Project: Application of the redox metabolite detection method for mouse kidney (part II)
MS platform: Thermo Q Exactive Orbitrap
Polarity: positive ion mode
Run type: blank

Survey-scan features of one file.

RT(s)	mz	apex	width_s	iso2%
1010	113.107	5.8e5	147	-
1012	352.937	4.2e4	183	-
1021	183.138	3.7e4	372	-
1036	74.096	2.9e6	4	-
1036	370.982	4.5e4	168	-
1037	390.867	4.0e4	213	-
1039	128.953	8.0e5	18	-
1042	280.983	3.6e4	220	-
1042	100.039	3.5e4	227	-
1043	346.982	1.6e5	189	-
1048	284.149	3.6e4	379	-
1049	114.091	4.2e5	70	-
1049	438.841	7.5e4	223	-
1049	550.217	3.6e4	87	-
1051	128.953	8.0e5	33	-
1051	375.937	1.0e5	217	-
1051	352.921	9.9e4	199	-
1051	340.248	6.8e4	187	-
1057	74.096	3.1e6	40	-
1057	269.004	3.9e4	154	-
1060	259.916	4.8e4	40	-
1061	181.939	1.0e5	51	-
1061	373.945	7.2e4	147	-
1064	274.994	7.5e4	205	-
1064	183.939	4.5e4	36	-
1067	453.902	6.2e4	156	-
1067	185.940	3.8e4	48	-
1069	311.944	1.4e5	181	-
1069	375.925	4.4e4	169	-
1069	390.877	3.6e4	150	-
1070	74.096	2.7e6	21	-
1073	353.934	3.5e4	112	-
1076	256.983	6.7e4	192	-
1081	538.839	3.6e4	159	-
1082	412.850	5.6e4	121	-
1084	257.967	1.4e5	201	-
1084	297.960	1.1e5	226	-
1084	359.922	3.8e4	165	-
1084	471.883	3.6e4	121	-
1093	74.096	3.0e6	27	-
1093	128.953	8.7e5	15	-
1094	219.971	3.9e4	192	-
1094	275.978	3.6e4	208	-
1096	274.959	3.6e4	204	-
1097	351.937	2.9e5	231	-
1097	250.994	8.7e4	166	-
1099	233.967	3.2e5	193	-
1100	251.978	7.4e4	177	-
1100	277.957	5.4e4	117	-
1103	128.953	9.8e5	12	-
1105	419.892	3.6e4	112	-
1111	113.107	7.0e5	103	-
1112	128.953	1.1e6	9	-
1117	234.967	4.1e4	115	-
1117	239.128	3.6e4	147	-
1118	418.893	1.1e5	237	-
1120	128.953	1.3e6	6	-
1121	114.091	4.4e5	58	-
1121	189.148	3.6e4	222	-
1124	285.200	4.0e4	339	-
1129	128.953	1.3e6	9	-
1130	376.900	3.9e4	175	-
1132	256.933	3.7e4	190	-
1133	375.903	5.3e4	204	-
1133	416.821	4.0e4	94	-
1138	74.096	2.5e6	51	-
1145	128.953	1.8e6	17	-
1147	476.198	3.6e4	91	-
1169	128.953	3.3e6	24	-
1172	322.879	5.4e4	76	-
1172	290.853	3.9e4	78	-
1174	128.953	3.8e6	6	-
1174	486.838	8.9e4	31	-
1174	284.920	8.5e4	73	-
1174	162.953	3.7e4	57	-
1174	240.918	3.7e4	115	-
1174	422.838	3.5e4	39	-
1175	284.149	3.5e4	34	-
1177	242.914	7.9e4	58	-
1177	388.851	5.5e4	54	-
1177	464.843	4.4e4	37	-
1177	472.834	3.8e4	49	-
1178	131.085	3.4e4	87	-
1180	224.881	5.6e4	73	-
1183	139.050	4.3e4	12	-
1184	168.946	7.7e5	55	-
1184	318.900	2.3e5	45	-
1184	380.874	2.2e5	40	-
1184	180.964	1.5e5	57	-
1184	424.864	1.3e5	37	-
1184	402.882	1.2e5	39	-
1184	552.811	7.4e4	33	-
1184	380.900	6.0e4	39	-
1184	586.785	4.8e4	46	-
1184	412.869	3.8e4	39	-
1184	530.828	3.5e4	39	-
1186	128.953	3.9e6	45	-
1186	446.846	1.8e5	37	-
1186	550.811	6.3e4	60	-
1186	274.936	3.7e4	46	-
